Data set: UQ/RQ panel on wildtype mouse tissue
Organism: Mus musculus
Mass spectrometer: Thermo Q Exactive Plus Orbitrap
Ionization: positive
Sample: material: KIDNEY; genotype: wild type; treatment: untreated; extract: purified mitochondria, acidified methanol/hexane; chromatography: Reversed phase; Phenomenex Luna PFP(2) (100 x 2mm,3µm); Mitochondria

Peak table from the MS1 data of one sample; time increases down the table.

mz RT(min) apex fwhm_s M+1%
823.648 10.01 3.6e4 3 -
854.579 10.01 1.3e5 4 -
839.555 10.01 1.0e5 67 -
799.679 10.01 5.8e4 2 -
889.441 10.01 5.5e4 11 -
826.553 10.01 4.1e4 1 -
893.533 10.01 1.4e5 3 -
873.539 10.01 6.1e4 3 -
727.558 10.01 6.0e4 4 -
842.453 10.01 5.4e4 4 -
821.474 10.01 4.0e4 2 -
968.560 10.02 9.5e4 3 60
966.541 10.02 8.1e4 3 -
992.552 10.02 5.6e4 2 65
853.475 10.02 5.1e4 2 -
906.511 10.02 1.1e5 2 -
888.436 10.02 8.6e4 7 -
870.439 10.02 7.1e4 5 -
875.483 10.02 3.8e4 2 -
852.451 10.02 9.9e4 2 -
955.529 10.02 9.9e4 2 -
872.532 10.02 9.8e4 1 -
894.524 10.02 5.2e4 2 -
954.480 10.02 4.8e4 2 -
939.463 10.02 3.9e4 1 -
924.556 10.02 3.9e4 3 -
871.455 10.02 3.9e4 7 -
824.547 10.02 1.6e5 2 46
907.501 10.02 1.4e5 2 -
850.564 10.02 1.3e5 1 -
965.521 10.02 1.2e5 2 -
896.531 10.02 1.2e5 2 -
927.497 10.02 9.4e4 2 -
908.516 10.02 8.6e4 2 -
754.552 10.02 8.0e4 4 -
946.475 10.02 8.0e4 2 66
950.531 10.02 6.7e4 4 -
916.524 10.02 5.1e4 2 -
766.771 10.02 4.2e4 1 -
840.587 10.02 1.6e5 4 -
937.432 10.02 5.3e4 2 -
926.559 10.02 4.9e4 3 -
825.538 10.03 6.6e4 2 -
898.538 10.03 5.6e4 2 -
802.542 10.03 5.3e4 3 -
922.724 10.03 9.0e4 4 55
855.579 10.03 6.5e4 3 -
801.537 10.03 3.8e4 3 -
779.563 10.03 1.1e5 2 -
919.549 10.03 1.0e5 3 -
886.522 10.03 8.8e4 2 -
869.446 10.03 6.5e4 4 -
826.579 10.03 5.0e4 1 -
860.531 10.03 1.3e5 12 -
969.550 10.03 3.9e4 1 -
800.540 10.03 8.6e4 3 -
948.739 10.03 4.0e4 5 -
913.594 10.04 8.5e4 4 -
874.704 10.04 6.1e4 2 -
802.447 10.04 4.2e4 1 -
706.539 10.04 6.6e4 2 -
870.455 10.04 5.2e4 2 -
956.523 10.04 3.7e4 1 -
886.539 10.04 7.9e4 22 -
854.566 10.04 1.1e5 2 46
874.459 10.04 8.3e4 1 -
927.744 10.04 7.6e4 3 -
706.551 10.04 6.8e4 1 -
947.489 10.05 3.9e4 1 -
942.487 10.05 6.0e4 6 -
880.599 10.05 4.6e4 1 -
863.571 10.05 4.3e4 4 -
965.486 10.05 6.9e4 6 -
800.554 10.05 8.1e4 3 -
919.528 10.05 3.8e4 1 -
925.516 10.06 1.1e5 5 -
897.482 10.06 6.0e4 4 -
947.500 10.06 4.4e4 2 -
767.253 10.06 3.8e4 7 -
848.571 10.06 1.2e5 2 49
925.521 10.06 1.1e5 2 -
728.560 10.06 6.3e4 13 -
826.470 10.06 6.1e4 2 63
851.489 10.06 7.1e4 3 -
841.591 10.06 5.4e4 4 -
800.448 10.06 3.8e4 1 -
778.474 10.06 1.4e5 1 48
824.572 10.06 8.8e4 1 -
927.538 10.06 6.8e4 3 -
851.480 10.06 6.8e4 1 -
921.480 10.06 6.0e4 5 -
925.737 10.06 4.7e4 21 -
918.537 10.06 3.9e4 1 -
778.484 10.06 1.4e5 1 49
877.565 10.06 1.3e5 54 -
949.527 10.06 6.3e4 1 -
913.570 10.06 5.0e4 1 -
802.444 10.07 1.1e5 3 -
890.616 10.07 6.5e4 4 -
718.555 10.07 6.4e4 4 -
826.476 10.07 6.2e4 2 -
824.587 10.07 6.1e4 1 -
730.571 10.07 4.0e4 6 -
926.539 10.07 6.9e4 3 -
874.469 10.07 9.6e4 13 -
848.583 10.07 7.3e4 1 -
891.460 10.07 4.2e4 3 -
803.476 10.07 6.0e4 5 -
779.558 10.08 1.0e5 2 -
882.492 10.08 8.3e4 4 -
862.444 10.08 4.3e4 5 -
865.451 10.08 6.0e4 5 -
861.529 10.08 4.6e4 1 -
794.446 10.08 4.5e4 7 -
945.493 10.08 3.5e4 3 -
858.525 10.08 8.2e4 1 -
852.551 10.08 6.9e4 2 -
908.619 10.08 4.2e4 1 -
826.469 10.08 4.4e4 4 -
875.475 10.09 5.6e4 4 -
816.697 10.09 5.1e4 29 -
939.465 10.09 3.7e4 4 -
944.487 10.09 5.1e4 10 -
842.597 10.09 4.1e4 3 -
840.429 10.09 9.5e4 12 -
845.541 10.09 5.8e4 2 -
870.453 10.09 4.3e4 3 -
800.541 10.10 4.7e4 3 -
822.457 10.10 5.8e4 6 -
719.562 10.10 3.6e4 5 -
821.468 10.10 4.1e4 4 -
944.483 10.11 4.6e4 1 -
878.573 10.11 6.4e4 2 -
691.510 10.11 4.6e4 32 -
856.441 10.11 5.2e4 3 -
926.534 10.12 4.3e4 1 -
734.300 10.12 3.9e4 7 -
867.458 10.12 1.1e5 16 -
799.669 10.12 1.0e5 3 -
690.505 10.12 9.7e4 34 -
841.448 10.12 6.5e4 3 -
824.608 10.12 3.8e4 2 -
856.569 10.12 7.7e4 29 -
853.557 10.12 4.1e4 7 -
890.616 10.12 6.1e4 2 -
907.632 10.13 1.1e5 5 -
754.561 10.13 6.8e4 5 -
753.550 10.13 5.7e4 11 -
831.697 10.13 6.3e4 44 -
848.462 10.13 5.0e4 5 -
707.545 10.13 3.7e4 9 -
823.618 10.13 3.8e4 5 -
896.461 10.13 6.1e4 3 -
848.610 10.13 3.6e4 4 -
872.471 10.14 4.2e4 1 -
858.508 10.14 7.3e4 1 -
943.495 10.14 6.6e4 3 -
924.733 10.14 5.4e4 1 -
842.589 10.14 4.0e4 1 -
799.679 10.15 8.1e4 2 -
844.511 10.15 4.9e4 3 -
782.681 10.15 4.2e4 36 -
821.459 10.15 5.1e4 5 -
803.461 10.15 4.1e4 4 -
740.623 10.15 1.3e5 14 -
741.635 10.15 4.7e4 15 -
881.501 10.15 4.9e4 6 -
856.435 10.15 4.3e4 3 -
734.674 10.16 8.1e4 60 47
823.455 10.16 5.0e4 25 -
890.446 10.16 3.9e4 3 -
939.458 10.16 3.9e4 11 -
633.523 10.16 1.3e5 49 47
740.736 10.16 6.0e4 5 -
854.552 10.16 4.7e4 8 -
942.485 10.16 6.6e4 4 68
875.470 10.16 5.5e4 1 -
937.453 10.16 5.0e4 12 -
853.568 10.16 4.4e4 2 -
966.475 10.16 3.7e4 2 -
706.547 10.17 8.3e4 6 -
800.667 10.17 6.0e4 24 -
820.460 10.17 7.6e4 15 -
851.485 10.17 6.9e4 3 -
878.559 10.17 5.4e4 3 -
824.607 10.17 3.9e4 6 -
875.476 10.17 6.1e4 9 -
800.538 10.17 5.7e4 8 -
767.829 10.17 3.8e4 7 -
841.577 10.18 3.7e4 1 -
830.580 10.18 1.3e5 1 -
822.613 10.18 1.1e5 2 -
760.865 10.18 3.6e4 49 -
853.549 10.18 4.0e4 3 -
799.677 10.19 7.6e4 1 -
926.539 10.19 3.9e4 4 -
802.432 10.19 5.9e4 2 -
730.570 10.19 3.7e4 8 -
927.754 10.19 8.4e4 65 -
940.459 10.19 4.1e4 5 -
